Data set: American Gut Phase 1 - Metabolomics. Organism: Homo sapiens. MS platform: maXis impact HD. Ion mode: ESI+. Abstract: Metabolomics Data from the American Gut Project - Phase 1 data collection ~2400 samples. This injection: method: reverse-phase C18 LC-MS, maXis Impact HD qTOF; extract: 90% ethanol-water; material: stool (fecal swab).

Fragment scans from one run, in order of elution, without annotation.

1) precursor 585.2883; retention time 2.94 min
525.287 : 0.04 / 526.294 : 0.02 / 583.187 : 0.02 / 583.295 : 0.75 / 585.290 : 1.00

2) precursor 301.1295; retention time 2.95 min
138.031 : 0.23 / 147.039 : 0.36 / 160.046 : 0.42 / 178.999 : 0.34 / 182.059 : 0.56 / 204.071 : 0.37 / 226.083 : 0.33 / 249.042 : 0.26 / 293.068 : 0.20 / 301.130 : 1.00

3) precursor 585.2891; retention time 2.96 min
525.288 : 0.13 / 526.292 : 0.04 / 583.294 : 1.00 / 585.289 : 0.25

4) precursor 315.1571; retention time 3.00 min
89.058 : 0.07 / 145.015 : 0.04 / 161.063 : 0.04 / 189.043 : 0.05 / 207.054 : 0.05 / 233.069 : 0.09 / 251.080 : 0.06 / 277.095 : 0.05 / 293.143 : 0.13 / 315.156 : 1.00

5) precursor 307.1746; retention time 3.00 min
89.059 : 1.00 / 133.086 : 0.50 / 134.092 : 0.11 / 144.076 : 0.63 / 166.090 : 0.37 / 177.113 : 0.29 / 188.103 : 0.48 / 221.136 : 0.19 / 222.143 : 0.10 / 305.142 : 0.11

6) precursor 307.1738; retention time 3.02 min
89.059 : 1.00 / 122.065 : 0.12 / 133.085 : 0.61 / 144.075 : 0.52 / 166.091 : 0.36 / 177.113 : 0.17 / 188.104 : 0.45 / 259.118 : 0.13 / 261.118 : 0.17 / 307.176 : 0.26

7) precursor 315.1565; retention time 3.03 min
89.061 : 0.05 / 133.084 : 0.04 / 145.017 : 0.03 / 189.042 : 0.04 / 233.070 : 0.03 / 251.081 : 0.07 / 271.130 : 0.05 / 277.093 : 0.05 / 293.145 : 0.10 / 315.157 : 1.00

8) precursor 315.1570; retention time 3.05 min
89.059 : 0.11 / 144.076 : 0.06 / 174.073 : 0.05 / 188.105 : 0.06 / 189.045 : 0.08 / 207.056 : 0.08 / 233.068 : 0.07 / 251.080 : 0.09 / 293.145 : 0.21 / 315.157 : 1.00

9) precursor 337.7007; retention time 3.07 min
89.060 : 1.00 / 133.084 : 0.46 / 144.078 : 0.36 / 166.091 : 0.30 / 177.115 : 0.27 / 188.104 : 0.41 / 207.054 : 0.28 / 218.099 : 0.24 / 315.159 : 0.33 / 329.186 : 0.40

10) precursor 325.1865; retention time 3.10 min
80.053 : 0.10 / 87.045 : 0.17 / 89.060 : 1.00 / 102.068 : 0.26 / 109.061 : 0.11 / 133.085 : 0.84 / 155.098 : 0.15 / 177.112 : 0.31 / 199.127 : 0.13 / 243.153 : 0.13

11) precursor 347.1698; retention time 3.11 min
133.088 : 0.23 / 177.114 : 0.07 / 182.060 : 0.08 / 182.083 : 0.05 / 205.016 : 0.06 / 206.071 : 0.05 / 259.021 : 0.05 / 331.176 : 0.07 / 345.166 : 0.05 / 347.168 : 1.00

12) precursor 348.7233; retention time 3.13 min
89.059 : 1.00 / 102.067 : 0.12 / 133.085 : 0.78 / 144.076 : 0.11 / 155.099 : 0.19 / 166.090 : 0.09 / 177.112 : 0.49 / 199.126 : 0.12 / 221.139 : 0.23 / 347.169 : 0.15

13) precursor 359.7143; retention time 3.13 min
89.059 : 1.00 / 133.087 : 0.63 / 144.076 : 0.42 / 166.090 : 0.55 / 177.112 : 0.31 / 188.104 : 0.36 / 210.116 : 0.20 / 232.130 : 0.17 / 351.201 : 0.23 / 351.700 : 0.18

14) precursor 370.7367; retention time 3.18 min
87.043 : 0.10 / 89.060 : 1.00 / 102.068 : 0.08 / 133.085 : 0.82 / 144.079 : 0.11 / 155.098 : 0.18 / 177.112 : 0.50 / 199.126 : 0.13 / 221.140 : 0.17 / 369.182 : 0.31

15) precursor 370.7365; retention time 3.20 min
80.055 : 0.11 / 89.059 : 1.00 / 102.067 : 0.11 / 124.081 : 0.11 / 133.086 : 0.87 / 155.100 : 0.23 / 177.111 : 0.47 / 199.125 : 0.15 / 221.139 : 0.22 / 362.223 : 0.11

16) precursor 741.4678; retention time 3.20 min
87.045 : 0.14 / 89.060 : 0.86 / 131.070 : 0.06 / 133.085 : 1.00 / 177.112 : 0.31 / 221.138 : 0.09 / 723.437 : 0.61 / 724.441 : 0.23 / 725.441 : 0.05 / 741.468 : 0.98

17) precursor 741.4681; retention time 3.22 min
87.045 : 0.15 / 89.059 : 0.91 / 131.071 : 0.07 / 133.085 : 0.89 / 175.097 : 0.06 / 177.112 : 0.24 / 723.436 : 0.52 / 724.439 : 0.18 / 725.450 : 0.06 / 741.469 : 1.00

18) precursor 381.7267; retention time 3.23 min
89.059 : 1.00 / 133.086 : 0.90 / 144.077 : 0.20 / 166.091 : 0.47 / 177.112 : 0.41 / 188.104 : 0.37 / 210.114 : 0.27 / 221.138 : 0.17 / 232.130 : 0.41 / 373.211 : 0.41

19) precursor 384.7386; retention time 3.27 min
80.055 : 0.15 / 87.043 : 0.10 / 89.059 : 1.00 / 102.068 : 0.28 / 124.081 : 0.21 / 133.085 : 0.97 / 146.093 : 0.21 / 155.098 : 0.24 / 177.112 : 0.49 / 221.139 : 0.13

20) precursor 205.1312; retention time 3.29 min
89.061 : 0.05 / 110.056 : 0.10 / 120.070 : 0.07 / 174.050 : 0.08 / 178.120 : 0.45 / 196.129 : 0.13 / 205.129 : 1.00

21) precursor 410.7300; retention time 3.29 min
87.043 : 0.25 / 89.059 : 1.00 / 133.087 : 0.59 / 144.081 : 0.31 / 166.088 : 0.26 / 221.139 : 0.33 / 239.122 : 0.33 / 283.137 : 0.22 / 391.229 : 0.24 / 402.218 : 0.31

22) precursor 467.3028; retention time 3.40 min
89.058 : 0.59 / 133.086 : 1.00 / 177.112 : 0.32 / 188.104 : 0.19 / 450.279 : 0.15 / 458.793 : 0.16 / 459.286 : 0.17 / 461.264 : 0.22 / 465.248 : 0.32 / 465.751 : 0.15

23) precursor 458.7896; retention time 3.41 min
89.059 : 0.89 / 124.083 : 0.12 / 133.086 : 1.00 / 144.075 : 0.14 / 177.111 : 0.57 / 188.103 : 0.21 / 199.124 : 0.13 / 221.138 : 0.19 / 243.149 : 0.21 / 457.234 : 0.22

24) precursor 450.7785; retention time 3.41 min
87.043 : 0.13 / 89.058 : 0.75 / 102.067 : 0.26 / 133.086 : 1.00 / 134.090 : 0.13 / 146.094 : 0.19 / 155.099 : 0.15 / 177.109 : 0.19 / 199.127 : 0.33 / 221.133 : 0.24

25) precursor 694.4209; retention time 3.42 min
87.043 : 0.14 / 89.057 : 0.10 / 133.084 : 0.21 / 219.122 : 0.09 / 479.525 : 0.05 / 673.847 : 0.05 / 677.412 : 0.13 / 678.413 : 0.06 / 691.372 : 0.05 / 694.419 : 1.00

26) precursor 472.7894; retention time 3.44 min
87.043 : 0.13 / 89.060 : 0.92 / 102.067 : 0.20 / 131.070 : 0.18 / 133.085 : 1.00 / 134.094 : 0.14 / 155.101 : 0.28 / 177.112 : 0.36 / 199.125 : 0.18 / 221.139 : 0.17

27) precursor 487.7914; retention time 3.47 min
89.059 : 1.00 / 133.086 : 0.69 / 155.100 : 0.16 / 166.090 : 0.18 / 175.096 : 0.24 / 177.111 : 0.37 / 188.103 : 0.23 / 221.143 : 0.21 / 261.130 : 0.18 / 486.237 : 0.23

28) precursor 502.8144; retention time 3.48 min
87.045 : 0.13 / 89.059 : 0.66 / 133.086 : 1.00 / 144.077 : 0.13 / 177.112 : 0.52 / 188.103 : 0.13 / 199.126 : 0.17 / 221.138 : 0.33 / 265.163 : 0.14 / 501.260 : 0.50

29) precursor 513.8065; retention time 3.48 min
89.059 : 0.89 / 133.086 : 1.00 / 177.112 : 0.48 / 210.116 : 0.27 / 221.142 : 0.20 / 232.133 : 0.20 / 503.328 : 0.18 / 505.292 : 0.58 / 505.793 : 0.46 / 513.802 : 0.37

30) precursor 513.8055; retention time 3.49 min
89.059 : 1.00 / 133.085 : 0.56 / 166.093 : 0.31 / 177.113 : 0.36 / 210.115 : 0.38 / 254.144 : 0.30 / 502.820 : 0.36 / 505.292 : 0.79 / 506.297 : 0.28 / 513.805 : 0.42

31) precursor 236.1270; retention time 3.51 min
105.049 : 0.07 / 120.082 : 1.00 / 121.080 : 0.06 / 149.061 : 0.06 / 166.018 : 0.07 / 166.086 : 0.65 / 167.091 : 0.30 / 190.120 : 0.07 / 195.010 : 0.05 / 236.125 : 0.13

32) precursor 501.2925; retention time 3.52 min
87.043 : 0.16 / 89.060 : 1.00 / 103.038 : 0.22 / 133.084 : 0.49 / 173.087 : 0.14 / 175.095 : 0.19 / 177.110 : 0.26 / 199.122 : 0.14 / 221.143 : 0.14 / 265.165 : 0.14

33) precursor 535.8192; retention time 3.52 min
89.059 : 0.72 / 133.085 : 1.00 / 177.115 : 0.58 / 188.105 : 0.26 / 221.139 : 0.25 / 232.129 : 0.29 / 524.831 : 0.35 / 527.302 : 0.88 / 527.807 : 0.50 / 535.814 : 0.64

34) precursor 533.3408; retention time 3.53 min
89.060 : 1.00 / 133.085 : 0.71 / 144.080 : 0.26 / 177.115 : 0.36 / 188.105 : 0.26 / 524.824 : 0.24 / 525.326 : 0.23 / 527.303 : 0.36 / 531.289 : 0.53 / 533.348 : 0.21

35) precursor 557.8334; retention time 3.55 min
89.060 : 0.63 / 133.087 : 0.74 / 177.111 : 0.47 / 254.143 : 0.22 / 546.847 : 0.41 / 547.342 : 0.29 / 549.320 : 0.62 / 549.821 : 0.60 / 555.353 : 0.22 / 557.834 : 1.00

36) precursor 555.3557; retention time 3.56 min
89.059 : 0.79 / 133.085 : 1.00 / 177.110 : 0.67 / 221.140 : 0.26 / 243.151 : 0.23 / 546.844 : 0.46 / 547.344 : 0.33 / 549.313 : 0.55 / 553.304 : 0.72 / 553.804 : 0.21

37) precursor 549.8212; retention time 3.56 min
89.059 : 1.00 / 124.082 : 0.18 / 133.086 : 0.95 / 166.089 : 0.14 / 177.112 : 0.47 / 178.115 : 0.14 / 188.104 : 0.20 / 221.141 : 0.14 / 265.167 : 0.17 / 525.298 : 0.14

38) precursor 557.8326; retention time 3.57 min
89.060 : 0.64 / 133.084 : 1.00 / 166.089 : 0.42 / 177.113 : 0.63 / 188.105 : 0.33 / 276.156 : 0.36 / 546.836 : 0.31 / 549.326 : 0.98 / 549.817 : 0.45 / 557.826 : 0.87

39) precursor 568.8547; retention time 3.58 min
87.044 : 0.20 / 89.059 : 0.88 / 133.085 : 1.00 / 166.088 : 0.24 / 177.111 : 0.63 / 221.137 : 0.17 / 232.132 : 0.18 / 254.145 : 0.13 / 265.165 : 0.13 / 567.296 : 0.60

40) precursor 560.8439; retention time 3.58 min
89.060 : 0.88 / 90.063 : 0.12 / 124.080 : 0.12 / 133.086 : 1.00 / 155.098 : 0.13 / 177.115 : 0.35 / 199.124 : 0.24 / 221.137 : 0.21 / 243.154 : 0.23 / 265.165 : 0.25

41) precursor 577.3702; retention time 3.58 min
89.058 : 0.96 / 133.087 : 1.00 / 177.114 : 0.41 / 188.103 : 0.23 / 193.046 : 0.34 / 568.853 : 0.36 / 569.353 : 0.30 / 571.335 : 0.54 / 575.817 : 0.23 / 577.369 : 0.25

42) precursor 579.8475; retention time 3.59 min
89.059 : 0.58 / 133.085 : 0.92 / 166.091 : 0.26 / 177.111 : 0.46 / 568.852 : 0.47 / 569.352 : 0.27 / 571.332 : 0.34 / 571.830 : 0.28 / 577.369 : 0.36 / 579.843 : 1.00

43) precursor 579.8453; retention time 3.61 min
89.060 : 0.66 / 133.087 : 1.00 / 144.079 : 0.17 / 177.111 : 0.31 / 221.137 : 0.22 / 265.165 : 0.17 / 569.361 : 0.27 / 571.337 : 0.39 / 571.830 : 0.25 / 579.844 : 0.42

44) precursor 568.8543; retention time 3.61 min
89.059 : 1.00 / 103.037 : 0.14 / 133.085 : 0.74 / 177.111 : 0.35 / 221.140 : 0.21 / 253.950 : 0.14 / 254.152 : 0.16 / 265.168 : 0.16 / 560.360 : 0.13 / 567.308 : 0.17

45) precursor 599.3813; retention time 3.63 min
89.061 : 0.58 / 133.086 : 1.00 / 134.090 : 0.13 / 166.090 : 0.32 / 177.113 : 0.17 / 254.128 : 0.15 / 568.848 : 0.15 / 590.872 : 0.27 / 591.869 : 0.22 / 593.347 : 0.52

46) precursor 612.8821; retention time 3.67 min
89.061 : 0.78 / 103.040 : 0.17 / 131.073 : 0.21 / 133.087 : 1.00 / 177.115 : 0.50 / 221.141 : 0.28 / 254.143 : 0.15 / 265.169 : 0.21 / 345.158 : 0.16 / 611.325 : 0.21

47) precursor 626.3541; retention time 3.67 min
89.060 : 0.15 / 133.085 : 0.17 / 177.112 : 0.09 / 245.938 : 0.09 / 541.006 : 0.11 / 622.036 : 0.08 / 623.030 : 1.00 / 623.871 : 0.17 / 624.034 : 0.28 / 626.347 : 0.44

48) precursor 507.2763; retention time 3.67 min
131.087 : 0.08 / 133.084 : 0.11 / 138.047 : 0.11 / 178.120 : 0.11 / 181.105 : 0.09 / 317.192 : 0.08 / 327.969 : 0.09 / 382.118 : 0.08 / 505.259 : 0.11 / 507.278 : 1.00

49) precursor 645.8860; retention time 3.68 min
89.061 : 0.14 / 124.079 : 0.13 / 133.087 : 0.45 / 634.892 : 0.23 / 635.399 : 0.23 / 635.906 : 0.12 / 637.378 : 0.35 / 643.410 : 0.38 / 643.916 : 0.23 / 645.887 : 1.00

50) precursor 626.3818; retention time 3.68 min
89.059 : 0.13 / 133.086 : 0.22 / 177.111 : 0.19 / 221.140 : 0.12 / 541.010 : 0.06 / 622.029 : 0.08 / 623.033 : 1.00 / 623.878 : 0.09 / 624.037 : 0.30 / 624.376 : 0.06

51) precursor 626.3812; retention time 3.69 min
89.060 : 0.18 / 133.085 : 0.18 / 177.114 : 0.08 / 199.127 : 0.05 / 221.139 : 0.07 / 265.164 : 0.04 / 559.017 : 0.05 / 623.031 : 1.00 / 623.872 : 0.04 / 624.034 : 0.23

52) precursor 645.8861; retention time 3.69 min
89.058 : 0.80 / 133.087 : 0.71 / 177.112 : 0.47 / 481.257 : 0.19 / 635.398 : 0.27 / 637.374 : 0.59 / 637.871 : 0.19 / 643.421 : 0.45 / 643.909 : 0.61 / 645.880 : 1.00

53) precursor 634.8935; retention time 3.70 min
89.058 : 0.51 / 133.085 : 1.00 / 177.114 : 0.48 / 210.118 : 0.23 / 221.144 : 0.18 / 232.128 : 0.16 / 265.161 : 0.18 / 298.163 : 0.14 / 363.185 : 0.14 / 633.337 : 0.23

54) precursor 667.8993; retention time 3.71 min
89.060 : 0.98 / 133.085 : 0.43 / 177.113 : 0.69 / 283.171 : 0.27 / 657.404 : 0.28 / 659.397 : 0.46 / 659.882 : 0.62 / 665.428 : 0.60 / 665.920 : 0.37 / 667.898 : 1.00

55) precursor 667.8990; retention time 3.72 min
89.060 : 0.43 / 124.084 : 0.32 / 133.085 : 1.00 / 157.102 : 0.27 / 177.110 : 0.45 / 199.127 : 0.41 / 656.913 : 0.31 / 659.405 : 0.46 / 659.880 : 0.25 / 665.419 : 0.74

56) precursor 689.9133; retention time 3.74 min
89.060 : 0.31 / 133.088 : 0.63 / 177.111 : 0.31 / 678.920 : 0.35 / 679.420 : 0.41 / 681.403 : 0.21 / 681.896 : 0.24 / 687.439 : 0.22 / 687.940 : 0.32 / 689.921 : 1.00

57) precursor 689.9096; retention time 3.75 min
87.045 : 0.36 / 89.058 : 0.34 / 133.085 : 1.00 / 166.088 : 0.35 / 177.108 : 0.44 / 221.140 : 0.28 / 254.142 : 0.53 / 681.394 : 0.35 / 687.940 : 0.72 / 689.911 : 0.89

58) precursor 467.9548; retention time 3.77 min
80.057 : 0.59 / 89.059 : 0.78 / 102.067 : 0.16 / 133.084 : 1.00 / 155.099 : 0.21 / 166.087 : 0.26 / 177.113 : 0.47 / 199.126 : 0.17 / 215.130 : 0.53 / 435.261 : 0.29

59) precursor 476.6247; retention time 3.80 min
89.060 : 0.74 / 102.065 : 0.16 / 111.072 : 0.20 / 124.080 : 0.23 / 133.085 : 1.00 / 142.094 : 0.16 / 155.099 : 0.65 / 177.111 : 0.30 / 265.162 : 0.14 / 276.867 : 0.15

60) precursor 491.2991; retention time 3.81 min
89.059 : 1.00 / 124.080 : 0.42 / 133.085 : 0.73 / 155.098 : 0.24 / 177.114 : 0.48 / 188.100 : 0.22 / 199.121 : 0.19 / 221.142 : 0.17 / 489.203 : 0.14 / 489.239 : 0.35

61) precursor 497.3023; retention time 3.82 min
80.054 : 0.26 / 89.059 : 0.36 / 133.087 : 0.68 / 144.078 : 0.34 / 155.098 : 0.30 / 177.112 : 0.84 / 215.127 : 1.00 / 221.140 : 0.29 / 283.178 : 0.23 / 479.287 : 0.78

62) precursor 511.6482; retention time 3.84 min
89.059 : 0.16 / 133.085 : 0.79 / 155.104 : 0.22 / 177.113 : 0.56 / 197.122 : 0.19 / 199.126 : 0.22 / 215.129 : 1.00 / 216.132 : 0.21 / 221.141 : 0.16 / 497.296 : 0.17

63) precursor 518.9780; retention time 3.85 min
80.055 : 0.19 / 89.059 : 0.69 / 102.068 : 0.36 / 111.076 : 0.20 / 133.087 : 1.00 / 177.111 : 0.31 / 188.101 : 0.16 / 221.139 : 0.35 / 232.133 : 0.22 / 516.290 : 0.23

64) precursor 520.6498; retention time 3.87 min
89.060 : 0.98 / 133.085 : 1.00 / 144.079 : 0.16 / 146.100 : 0.21 / 155.099 : 0.26 / 175.099 : 0.18 / 177.111 : 0.71 / 208.110 : 0.14 / 221.136 : 0.15 / 313.165 : 0.15

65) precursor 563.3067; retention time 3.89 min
89.060 : 0.10 / 133.085 : 0.08 / 177.109 : 0.07 / 210.115 : 0.03 / 236.122 : 0.03 / 269.087 : 0.03 / 320.688 : 0.04 / 560.368 : 0.04 / 561.327 : 0.03 / 563.304 : 1.00

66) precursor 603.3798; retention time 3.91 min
133.087 : 0.07 / 197.117 : 0.09 / 215.127 : 1.00 / 216.131 : 0.13 / 259.153 : 0.09 / 303.183 : 0.09 / 391.228 : 0.05 / 567.338 : 0.13 / 585.348 : 0.14 / 603.373 : 0.18

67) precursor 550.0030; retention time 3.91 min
80.053 : 0.15 / 89.058 : 0.66 / 131.067 : 0.15 / 133.085 : 1.00 / 155.100 : 0.52 / 177.112 : 0.52 / 188.100 : 0.16 / 199.127 : 0.16 / 221.141 : 0.18 / 547.307 : 0.27

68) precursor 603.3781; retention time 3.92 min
89.058 : 0.12 / 133.085 : 0.13 / 215.128 : 1.00 / 216.131 : 0.09 / 259.153 : 0.12 / 303.179 : 0.21 / 567.339 : 0.10 / 585.343 : 0.17 / 586.342 : 0.07 / 603.383 : 0.23

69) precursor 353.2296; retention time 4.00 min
204.102 : 0.14 / 244.085 : 0.10 / 271.134 : 0.09 / 293.137 : 0.17 / 312.106 : 0.10 / 327.988 : 0.11 / 335.277 : 0.12 / 351.183 : 0.12 / 351.216 : 0.17 / 353.231 : 1.00

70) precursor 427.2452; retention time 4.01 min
131.067 : 0.04 / 196.083 : 0.04 / 212.116 : 0.05 / 259.107 : 0.05 / 292.129 : 0.04 / 369.202 : 0.04 / 371.217 : 0.04 / 395.670 : 0.05 / 409.173 : 0.05 / 427.243 : 1.00

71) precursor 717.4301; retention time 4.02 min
105.070 : 0.13 / 133.086 : 0.13 / 215.124 : 1.00 / 216.123 : 0.14 / 259.158 : 0.20 / 265.161 : 0.18 / 435.254 : 0.14 / 699.406 : 0.30 / 699.455 : 0.18 / 717.438 : 0.20

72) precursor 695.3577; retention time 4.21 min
87.047 : 0.18 / 208.103 : 0.24 / 252.125 : 0.25 / 280.120 : 1.00 / 281.121 : 0.16 / 301.154 : 0.22 / 405.210 : 0.28 / 490.782 : 0.17 / 591.318 : 0.18 / 693.393 : 0.17

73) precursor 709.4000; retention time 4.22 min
89.058 : 0.13 / 216.026 : 0.07 / 225.221 : 0.07 / 227.167 : 0.08 / 269.039 : 0.06 / 367.126 : 0.06 / 367.246 : 0.08 / 537.186 : 0.07 / 707.373 : 0.07 / 709.402 : 1.00

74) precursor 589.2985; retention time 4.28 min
221.139 : 0.12 / 346.196 : 0.20 / 347.204 : 0.10 / 348.203 : 0.32 / 349.213 : 0.12 / 406.218 : 0.19 / 464.217 : 0.66 / 465.227 : 0.24 / 466.228 : 0.30 / 589.302 : 1.00

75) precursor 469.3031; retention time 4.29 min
143.109 : 1.00 / 177.123 : 0.10 / 212.981 : 0.07 / 224.097 : 0.08 / 234.146 : 0.10 / 337.258 : 0.10 / 338.198 : 0.09 / 412.282 : 0.18 / 430.297 : 0.14 / 469.308 : 0.22

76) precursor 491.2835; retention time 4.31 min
124.077 : 0.07 / 144.107 : 0.08 / 407.153 : 0.05 / 409.277 : 0.05 / 427.241 : 0.05 / 441.298 : 0.06 / 470.327 : 0.06 / 488.307 : 0.07 / 489.332 : 0.06 / 491.284 : 1.00

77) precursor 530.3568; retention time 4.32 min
89.062 : 0.08 / 143.107 : 1.00 / 144.110 : 0.12 / 273.098 : 0.08 / 431.271 : 0.08 / 435.176 : 0.08 / 462.326 : 0.09 / 513.321 : 0.15 / 527.252 : 0.09 / 530.360 : 0.35

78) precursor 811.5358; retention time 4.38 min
335.237 : 0.25 / 351.232 : 0.28 / 353.247 : 0.90 / 369.243 : 0.82 / 371.257 : 0.40 / 387.253 : 0.58 / 389.268 : 0.57 / 405.263 : 1.00 / 406.265 : 0.26 / 407.279 : 0.64

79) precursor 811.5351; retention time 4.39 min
243.138 : 0.27 / 351.232 : 0.19 / 353.248 : 0.78 / 369.243 : 0.55 / 371.258 : 0.30 / 387.253 : 0.39 / 389.268 : 0.42 / 405.264 : 0.72 / 407.279 : 1.00 / 408.283 : 0.26

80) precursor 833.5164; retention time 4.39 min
353.247 : 0.09 / 389.268 : 0.05 / 407.278 : 0.13 / 424.305 : 0.06 / 427.246 : 1.00 / 428.249 : 0.24 / 429.261 : 0.81 / 430.265 : 0.20 / 831.501 : 0.09 / 833.518 : 0.12

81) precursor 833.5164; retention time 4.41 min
353.248 : 0.09 / 389.267 : 0.08 / 407.279 : 0.17 / 424.305 : 0.07 / 427.245 : 0.91 / 428.249 : 0.27 / 429.261 : 1.00 / 430.264 : 0.24 / 831.503 : 0.07 / 833.518 : 0.13

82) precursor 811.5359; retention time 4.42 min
243.137 : 0.22 / 353.248 : 0.73 / 354.251 : 0.18 / 369.242 : 0.29 / 371.258 : 0.31 / 387.253 : 0.20 / 389.268 : 0.42 / 405.263 : 0.37 / 407.279 : 1.00 / 408.282 : 0.27

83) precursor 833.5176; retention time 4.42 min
353.246 : 0.09 / 371.258 : 0.05 / 389.268 : 0.09 / 407.279 : 0.13 / 424.305 : 0.05 / 427.246 : 0.84 / 428.248 : 0.19 / 429.261 : 1.00 / 430.265 : 0.24 / 833.517 : 0.10

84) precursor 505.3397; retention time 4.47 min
188.092 : 0.84 / 194.055 : 0.80 / 227.148 : 0.82 / 243.122 : 0.82 / 304.065 : 1.00 / 341.027 : 0.77 / 351.239 : 0.95 / 458.989 : 0.82 / 467.065 : 0.82 / 503.260 : 0.98

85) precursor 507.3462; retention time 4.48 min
107.084 : 0.20 / 133.062 : 0.17 / 147.115 : 0.17 / 159.119 : 0.24 / 405.214 : 0.16 / 470.293 : 0.15 / 471.324 : 0.27 / 489.338 : 0.29 / 505.335 : 1.00 / 507.346 : 0.29

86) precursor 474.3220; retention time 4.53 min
209.125 : 0.04 / 299.196 : 0.04 / 300.199 : 0.04 / 438.299 : 0.04 / 439.287 : 0.03 / 456.310 : 0.15 / 457.309 : 0.06 / 458.316 : 0.04 / 472.304 : 0.10 / 474.322 : 1.00

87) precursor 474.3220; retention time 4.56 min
173.132 : 0.04 / 189.130 : 0.06 / 403.264 : 0.05 / 421.278 : 0.05 / 439.282 : 0.16 / 454.293 : 0.09 / 456.310 : 0.19 / 457.309 : 0.04 / 472.306 : 0.32 / 474.322 : 1.00

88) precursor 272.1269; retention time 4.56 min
115.055 : 0.12 / 123.080 : 0.08 / 135.044 : 0.17 / 136.075 : 0.10 / 143.052 : 0.14 / 169.087 : 0.11 / 201.054 : 0.26 / 255.162 : 0.09 / 259.936 : 0.10 / 272.129 : 1.00

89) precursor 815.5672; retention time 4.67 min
337.252 : 0.05 / 353.248 : 0.07 / 355.263 : 1.00 / 356.265 : 0.27 / 371.258 : 0.30 / 372.259 : 0.14 / 373.274 : 0.56 / 374.278 : 0.13 / 391.280 : 0.05 / 815.569 : 0.05

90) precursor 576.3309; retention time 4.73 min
89.062 : 0.22 / 179.141 : 0.09 / 230.114 : 0.09 / 243.141 : 0.08 / 430.261 : 0.10 / 434.672 : 0.09 / 505.339 : 0.21 / 545.177 : 0.09 / 551.053 : 0.09 / 576.323 : 1.00

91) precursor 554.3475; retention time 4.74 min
120.080 : 0.15 / 166.087 : 0.19 / 243.139 : 0.22 / 307.242 : 0.12 / 353.249 : 0.17 / 369.239 : 0.10 / 371.257 : 0.12 / 536.339 : 0.21 / 552.333 : 0.67 / 554.342 : 1.00

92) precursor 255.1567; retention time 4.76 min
83.048 : 0.11 / 131.930 : 0.08 / 149.014 : 0.09 / 159.120 : 0.08 / 195.138 : 0.07 / 209.086 : 0.11 / 212.915 : 0.08 / 217.098 : 0.09 / 219.120 : 0.08 / 255.153 : 1.00

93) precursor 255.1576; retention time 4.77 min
84.079 : 0.06 / 121.066 : 0.06 / 138.032 : 0.06 / 162.132 : 0.06 / 215.939 : 0.08 / 242.134 : 0.07 / 247.958 : 0.06 / 250.941 : 0.04 / 255.156 : 1.00

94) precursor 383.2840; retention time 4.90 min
171.138 : 1.00 / 172.142 : 0.13 / 173.146 : 0.03 / 365.254 : 0.18

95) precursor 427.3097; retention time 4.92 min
89.058 : 0.03 / 171.137 : 1.00 / 172.142 : 0.11 / 409.278 : 0.13 / 410.284 : 0.04

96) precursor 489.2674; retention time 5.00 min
363.162 : 0.10 / 431.261 : 0.08 / 444.173 : 0.04 / 444.322 : 0.04 / 445.127 : 0.04 / 445.198 : 0.07 / 464.186 : 0.04 / 473.139 : 0.05 / 487.323 : 0.06 / 489.270 : 1.00

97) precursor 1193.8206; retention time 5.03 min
355.262 : 0.06 / 373.276 : 0.08 / 391.284 : 0.07 / 408.312 : 0.04 / 413.266 : 1.00 / 414.270 : 0.30 / 415.273 : 0.04 / 608.408 : 0.04 / 803.543 : 0.20 / 804.549 : 0.10

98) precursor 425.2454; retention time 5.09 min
89.059 : 0.18 / 102.060 : 0.07 / 133.086 : 0.19 / 154.056 : 0.07 / 171.137 : 0.94 / 290.151 : 0.07 / 409.156 : 0.07 / 423.203 : 0.23 / 423.330 : 0.09 / 425.245 : 1.00

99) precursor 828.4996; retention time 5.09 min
171.138 : 0.18 / 177.111 : 0.09 / 212.143 : 0.07 / 299.159 : 0.07 / 436.082 : 0.07 / 624.790 : 0.07 / 655.310 : 0.07 / 683.392 : 0.08 / 784.764 : 0.07 / 828.505 : 1.00

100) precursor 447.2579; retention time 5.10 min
89.060 : 0.18 / 143.035 : 0.10 / 171.136 : 0.77 / 172.136 : 0.20 / 191.143 : 0.09 / 251.164 : 0.14 / 313.188 : 0.09 / 444.264 : 0.10 / 444.749 : 0.10 / 447.256 : 1.00

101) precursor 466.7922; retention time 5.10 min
133.086 : 0.15 / 171.137 : 1.00 / 172.142 : 0.25 / 207.019 : 0.09 / 230.145 : 0.08 / 303.272 : 0.10 / 391.139 : 0.13 / 392.147 : 0.09 / 409.153 : 0.16 / 464.776 : 0.08

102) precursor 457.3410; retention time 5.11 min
89.061 : 0.15 / 133.081 : 0.15 / 171.136 : 0.19 / 171.216 : 0.13 / 276.998 : 0.13 / 327.192 : 0.26 / 350.971 : 0.15 / 439.332 : 0.78 / 440.337 : 0.27 / 457.344 : 1.00

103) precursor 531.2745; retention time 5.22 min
118.085 : 0.12 / 119.086 : 1.00 / 120.089 : 0.16 / 133.064 : 0.15 / 135.080 : 0.03 / 263.127 : 0.14 / 264.129 : 0.03 / 397.205 : 0.04 / 415.212 : 0.03 / 531.273 : 0.16

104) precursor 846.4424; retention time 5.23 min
119.085 : 0.47 / 120.090 : 0.06 / 135.080 : 0.21 / 281.140 : 0.10 / 415.211 : 1.00 / 416.216 : 0.29 / 432.238 : 0.32 / 433.242 : 0.10 / 437.194 : 0.46 / 438.196 : 0.05

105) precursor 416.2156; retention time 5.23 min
107.085 : 0.03 / 119.085 : 1.00 / 120.089 : 0.12 / 129.055 : 0.03 / 133.065 : 0.02 / 135.080 : 0.15 / 136.082 : 0.02 / 281.139 : 0.04 / 416.210 : 0.03

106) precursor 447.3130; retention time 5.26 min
125.095 : 0.20 / 269.184 : 0.17 / 411.294 : 1.00 / 412.295 : 0.21 / 426.141 : 0.32 / 429.300 : 0.39 / 444.151 : 0.28 / 445.238 : 0.19 / 445.264 : 0.15 / 445.306 : 0.39

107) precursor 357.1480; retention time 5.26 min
93.070 : 0.06 / 223.080 : 0.07 / 258.087 : 0.08 / 265.052 : 0.05 / 268.789 : 0.06 / 294.285 : 0.11 / 314.187 : 0.08 / 333.204 : 0.09 / 355.256 : 0.08 / 357.148 : 1.00

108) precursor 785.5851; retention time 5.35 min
175.149 : 0.03 / 189.163 : 0.03 / 339.271 : 0.03 / 357.278 : 1.00 / 358.283 : 0.27 / 359.286 : 0.05 / 375.289 : 0.18 / 376.291 : 0.05 / 393.302 : 0.04 / 785.589 : 0.04

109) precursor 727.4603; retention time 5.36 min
323.257 : 0.15 / 337.242 : 0.14 / 415.282 : 1.00 / 416.282 : 0.25 / 417.290 : 0.08 / 433.287 : 0.28 / 667.328 : 0.09 / 724.231 : 0.10 / 724.327 : 0.12 / 725.335 : 0.15

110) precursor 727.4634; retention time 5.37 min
323.256 : 0.18 / 335.167 : 0.21 / 357.285 : 0.20 / 415.281 : 1.00 / 416.292 : 0.36 / 433.290 : 0.36 / 703.305 : 0.11 / 724.316 : 0.15 / 725.334 : 0.21 / 725.486 : 0.12

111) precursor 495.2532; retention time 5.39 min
119.084 : 0.32 / 133.105 : 0.26 / 175.150 : 0.58 / 281.779 : 0.18 / 315.188 : 0.15 / 375.213 : 0.33 / 435.231 : 0.37 / 437.211 : 0.26 / 493.236 : 0.15 / 495.255 : 1.00

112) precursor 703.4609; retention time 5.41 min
159.116 : 0.06 / 173.131 : 0.04 / 177.126 : 0.04 / 243.172 : 0.06 / 337.253 : 0.40 / 338.258 : 0.07 / 355.263 : 1.00 / 356.268 : 0.28 / 373.272 : 0.69 / 374.279 : 0.14

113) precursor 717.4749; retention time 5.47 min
161.131 : 0.07 / 185.135 : 0.08 / 229.161 : 0.08 / 319.241 : 0.09 / 337.255 : 0.25 / 338.261 : 0.09 / 355.264 : 1.00 / 356.266 : 0.24 / 373.275 : 0.93 / 374.278 : 0.30

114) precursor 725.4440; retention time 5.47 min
225.165 : 0.04 / 285.175 : 0.05 / 333.204 : 0.03 / 334.147 : 0.03 / 337.240 : 0.05 / 338.241 : 0.04 / 413.265 : 1.00 / 414.271 : 0.19 / 415.276 : 0.04 / 667.299 : 0.08

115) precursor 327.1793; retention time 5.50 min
131.051 : 0.16 / 135.039 : 0.12 / 149.126 : 0.18 / 159.118 : 0.12 / 197.868 : 0.10 / 207.124 : 0.10 / 231.067 : 0.10 / 253.123 : 0.10 / 271.167 : 0.10 / 327.178 : 1.00

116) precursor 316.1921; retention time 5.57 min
86.096 : 0.22 / 112.073 : 0.10 / 135.043 : 0.75 / 149.064 : 0.08 / 159.081 : 0.09 / 189.112 : 0.09 / 194.155 : 0.15 / 296.225 : 0.10 / 297.230 : 0.15 / 316.191 : 1.00

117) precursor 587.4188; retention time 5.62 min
89.060 : 0.05 / 133.087 : 0.05 / 177.112 : 0.02 / 199.169 : 1.00 / 200.173 : 0.11 / 569.391 : 0.20 / 570.394 : 0.05 / 587.418 : 0.17

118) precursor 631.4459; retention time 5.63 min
89.059 : 0.04 / 133.086 : 0.05 / 177.113 : 0.03 / 199.169 : 1.00 / 200.172 : 0.10 / 613.416 : 0.12 / 614.417 : 0.04 / 631.445 : 0.13
